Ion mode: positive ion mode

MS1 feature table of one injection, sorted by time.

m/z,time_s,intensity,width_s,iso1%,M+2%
117.957,1070,5.8e1,3,-,-
272.890,1070,5.4e1,3,-,-
404.793,1070,4.8e1,4,-,-
109.968,1070,4.2e1,4,-,-
420.791,1070,7.0e1,7,-,-
183.966,1070,6.3e1,4,-,-
139.925,1070,5.3e1,3,-,-
124.960,1071,3.6e1,3,-,-
108.964,1071,2.7e1,6,-,-
358.808,1071,5.8e1,3,-,-
126.969,1071,5.2e1,4,-,-
328.889,1072,3.9e1,3,-,-
283.909,1072,2.0e1,5,-,-
121.957,1072,1.5e1,3,-,-
580.648,1072,1.3e1,4,-,-
169.977,1072,5.7e1,5,-,-
140.956,1072,4.0e1,3,-,-
138.996,1072,3.4e1,5,-,-
112.958,1073,7.0e1,19,-,-
274.861,1073,6.0e1,4,-,-
254.912,1073,4.9e1,5,-,-
253.902,1073,3.3e1,5,-,-
513.696,1073,1.5e1,4,-,-
133.932,1073,6.4e1,5,-,-
127.969,1073,2.6e1,7,-,-
108.961,1073,2.1e1,6,-,-
294.862,1074,5.4e1,4,-,-
279.850,1074,1.6e1,2,-,-
112.018,1074,4.5e1,6,-,-
110.520,1074,4.5e1,13,-,-
253.839,1074,2.3e1,3,-,-
156.968,1075,5.2e1,8,-,-
304.887,1075,4.3e1,5,-,-
453.778,1075,3.8e1,5,37,-
125.967,1075,2.5e1,8,-,-
494.800,1075,2.0e1,5,-,-
140.961,1075,4.0e1,5,-,-
109.021,1075,2.3e1,14,-,-
171.993,1076,7.0e1,16,-,-
169.979,1076,6.4e1,5,-,-
190.974,1076,1.5e1,7,-,-
148.469,1076,1.5e1,6,-,-
124.956,1076,1.1e1,8,-,-
246.862,1076,6.4e1,4,-,-
112.015,1076,5.3e1,9,-,-
115.968,1076,4.7e1,7,-,-
144.983,1077,5.2e1,10,-,-
145.929,1077,4.7e1,5,-,-
117.936,1077,2.7e1,11,-,-
230.897,1077,2.2e1,5,-,-
422.777,1077,2.2e1,6,-,-
500.760,1077,2.1e1,3,-,-
127.458,1077,1.9e1,10,-,-
607.644,1077,1.5e1,3,-,-
174.954,1077,1.5e1,2,-,-
305.870,1078,5.7e1,4,-,-
133.972,1078,3.2e1,6,-,-
309.843,1078,2.8e1,4,-,-
383.820,1078,1.9e1,4,-,-
176.973,1078,1.7e1,3,-,-
210.925,1078,6.0e1,4,-,-
310.849,1078,5.6e1,4,-,-
293.844,1078,5.2e1,5,-,-
350.862,1078,3.4e1,4,-,-
408.788,1078,2.3e1,3,-,-
100.507,1078,2.2e1,3,-,-
136.461,1078,1.9e1,11,-,-
103.956,1078,1.6e1,9,-,-
386.830,1079,6.1e1,5,-,-
263.863,1079,3.3e1,6,-,-
249.387,1079,2.9e1,10,-,-
537.715,1079,1.9e1,5,-,-
187.959,1079,1.6e1,8,-,-
223.914,1079,3.8e1,5,-,-
455.773,1079,3.4e1,4,-,-
387.823,1079,2.1e1,4,-,-
134.475,1079,1.7e1,9,-,-
654.644,1079,1.6e1,7,-,-
231.905,1079,1.2e1,4,-,-
185.960,1080,6.6e1,7,-,-
503.755,1080,3.2e1,8,-,-
114.968,1080,7.2e1,21,-,-
338.846,1080,6.9e1,9,-,-
416.759,1080,2.1e1,6,-,-
351.871,1080,1.9e1,4,-,-
173.950,1080,1.8e1,6,-,-
144.934,1080,1.8e1,9,-,-
213.891,1080,1.7e1,7,-,-
305.865,1081,6.3e1,4,-,-
165.448,1081,5.7e1,15,-,-
125.469,1081,2.2e1,11,-,-
174.451,1081,1.8e1,8,-,-
183.989,1081,1.8e1,8,-,-
165.983,1081,1.4e1,3,-,-
607.661,1081,2.1e1,5,-,-
576.674,1081,2.0e1,5,-,-
121.959,1081,1.5e1,6,-,-
259.889,1082,3.5e1,11,-,-
230.887,1082,1.7e1,5,-,-
203.398,1082,1.4e1,3,-,-
156.973,1082,3.8e1,3,-,-
652.644,1082,1.6e1,6,-,-
414.746,1083,5.7e1,14,-,-
363.788,1083,2.8e1,6,-,-
209.921,1083,1.7e1,3,-,-
288.884,1083,1.3e1,6,-,-
184.977,1083,2.9e1,4,-,-
369.760,1083,2.3e1,2,-,-
561.673,1083,1.1e1,3,-,-
100.509,1084,2.2e1,16,-,-
503.737,1084,2.2e1,3,-,-
445.731,1084,1.4e1,3,-,-
247.871,1084,1.2e1,5,-,-
303.883,1084,2.9e1,4,-,-
339.846,1084,1.6e1,5,-,-
194.922,1084,1.5e1,5,-,-
287.893,1085,6.7e1,7,-,-
115.966,1085,5.4e1,11,-,-
191.927,1085,1.3e1,4,-,-
176.979,1085,1.2e1,7,-,-
293.845,1085,6.8e1,10,-,-
455.761,1085,1.9e1,3,-,-
125.970,1085,1.3e1,11,-,-
304.890,1086,3.1e1,4,-,-
532.684,1086,1.6e1,4,-,-
282.863,1086,1.6e1,4,-,-
310.850,1086,5.0e1,5,-,-
335.872,1086,1.4e1,3,-,-
263.868,1087,3.6e1,8,-,-
306.882,1087,2.0e1,5,-,-
203.400,1087,1.1e1,4,-,-
169.974,1087,2.8e1,4,-,-
261.875,1087,1.7e1,4,-,-
174.448,1087,1.4e1,4,-,-
134.479,1087,1.3e1,2,-,-
103.955,1087,1.2e1,11,-,-
217.858,1087,1.1e1,6,-,-
139.967,1088,7.3e1,9,-,-
143.961,1088,4.7e1,18,-,-
184.970,1088,1.9e1,5,-,-
133.968,1088,1.6e1,4,-,-
500.757,1088,1.2e1,5,-,-
142.962,1088,5.6e1,21,-,-
276.889,1088,2.1e1,4,-,-
282.850,1088,1.2e1,5,-,-
108.962,1088,1.2e1,11,-,-
171.990,1089,2.7e1,4,-,-
408.782,1089,3.7e1,13,-,-
140.956,1089,2.1e1,6,-,-
318.794,1089,1.8e1,7,-,-
110.518,1089,1.7e1,4,-,-
483.732,1089,1.1e1,3,-,-
338.845,1090,5.2e1,5,-,-
275.894,1090,2.3e1,4,-,-
386.828,1090,1.8e1,4,-,-
131.970,1090,1.5e1,6,-,-
105.962,1090,1.3e1,5,-,-
186.954,1090,6.5e1,3,-,-
287.890,1091,5.3e1,6,-,-
115.972,1091,3.9e1,5,-,-
406.790,1091,1.3e1,3,-,-
310.846,1091,3.7e1,5,-,-
145.933,1092,4.4e1,15,-,-
169.979,1092,1.6e1,4,-,-
144.941,1093,1.4e1,3,-,-
143.962,1094,3.8e1,2,-,-
263.864,1095,3.5e1,3,-,-
153.942,1095,1.7e1,6,-,-
186.958,1095,5.9e1,20,-,-
275.890,1095,2.7e1,5,-,-
114.968,1096,4.7e1,4,-,-
144.981,1096,1.8e1,5,-,-
311.853,1096,1.1e1,5,-,-
117.941,1096,3.3e1,6,-,-
149.954,1096,2.5e1,7,-,-
135.940,1097,1.3e1,3,-,-
246.865,1097,6.7e1,3,-,-
334.869,1097,1.7e1,5,-,-
398.762,1097,1.3e1,5,-,-
100.929,1097,1.2e1,5,-,-
117.935,1098,2.6e1,12,-,-
408.782,1099,1.8e1,9,-,-
118.940,1099,2.5e1,5,-,-
241.879,1100,1.8e1,6,-,-
414.739,1100,2.9e1,5,-,-
363.795,1100,1.5e1,7,-,-
154.963,1100,1.4e1,4,-,-
193.919,1101,5.0e1,7,-,-
114.968,1101,3.2e1,6,-,-
126.968,1101,1.3e1,3,-,-
156.964,1102,1.4e1,5,-,-
234.943,1103,2.2e1,6,-,-
235.872,1103,1.6e1,4,-,-
195.919,1103,1.2e1,3,-,-
163.942,1104,1.1e1,3,-,-
258.887,1105,5.4e1,14,-,-
338.842,1106,3.6e1,3,-,-
115.970,1108,2.0e1,4,-,-
408.785,1108,1.5e1,4,-,-
159.966,1109,3.5e1,13,-,-
146.936,1110,2.0e1,9,-,-
193.923,1110,3.2e1,8,-,-
135.944,1110,2.2e1,3,-,-
145.933,1113,5.3e1,7,-,-
100.932,1115,2.9e1,5,-,-
154.969,1115,1.6e1,10,-,-
145.925,1116,3.5e1,6,-,-
114.964,1116,2.3e1,7,-,-
246.865,1116,2.6e1,4,-,-
193.921,1118,3.7e1,10,-,-
107.951,1118,1.8e1,12,-,-
117.936,1119,4.4e1,20,-,-
186.959,1119,3.7e1,4,-,-
159.962,1119,2.6e1,4,-,-
139.967,1119,2.5e1,7,-,-
241.883,1121,1.2e1,4,-,-
130.966,1121,4.9e1,18,16,-
159.969,1121,2.2e1,6,-,-
338.863,1121,1.3e1,5,-,-
258.883,1122,3.0e1,7,-,-
142.956,1122,2.1e1,9,-,-
193.917,1123,2.6e1,4,-,-
338.851,1123,1.6e1,4,-,-
139.963,1124,2.3e1,6,-,-
100.928,1124,1.6e1,5,-,-
114.967,1125,1.4e1,7,-,-
145.931,1125,4.3e1,6,-,-
262.855,1125,1.3e1,6,-,-
107.951,1126,1.9e1,5,-,-
186.956,1126,3.0e1,10,-,-
154.969,1127,1.3e1,3,-,-
100.937,1129,1.8e1,3,-,-
117.937,1130,4.7e1,11,-,-
128.951,1130,4.6e1,21,-,-
107.954,1130,2.6e1,11,-,-
263.864,1131,1.7e1,3,-,-
159.971,1133,1.8e1,7,-,-
117.938,1134,3.8e1,3,-,-
159.964,1134,1.9e1,6,-,-
143.956,1134,3.1e1,9,-,-
117.936,1138,4.7e1,25,-,-
135.946,1138,3.9e1,23,-,-
262.868,1139,1.4e1,3,-,-
158.961,1139,7.2e1,17,-,-
246.865,1139,1.2e1,8,-,-
112.960,1139,1.1e1,4,-,-
145.932,1140,5.4e1,3,-,-
100.935,1140,1.6e1,10,-,-
130.967,1141,4.1e1,23,-,-
235.871,1141,1.2e1,4,-,-
163.936,1141,1.3e1,5,-,-
159.961,1142,1.4e1,3,-,-
128.954,1143,3.4e1,6,-,-
186.955,1144,2.6e1,15,-,-
143.956,1144,2.9e1,5,-,-
139.967,1145,1.8e1,6,-,-
163.939,1146,1.9e1,4,-,-
159.966,1146,1.9e1,8,-,-
195.910,1146,1.1e1,6,-,-
107.952,1148,2.4e1,9,-,-
143.962,1148,3.3e1,13,-,-
100.931,1149,1.6e1,12,-,-
258.888,1151,1.7e1,6,-,-
145.929,1152,3.7e1,5,-,-
128.954,1152,3.5e1,3,-,-
145.933,1152,6.0e1,9,-,-
142.963,1155,1.4e1,7,-,-
159.963,1156,1.5e1,5,-,-
145.929,1157,3.8e1,3,-,-
139.967,1157,1.2e1,5,-,-
186.956,1160,2.6e1,6,-,-
163.943,1161,2.5e1,4,-,-
159.968,1161,1.2e1,2,-,-
117.933,1162,3.4e1,3,-,-
107.953,1164,2.1e1,11,-,-
142.959,1164,1.6e1,4,-,-
139.957,1167,1.1e1,6,-,-
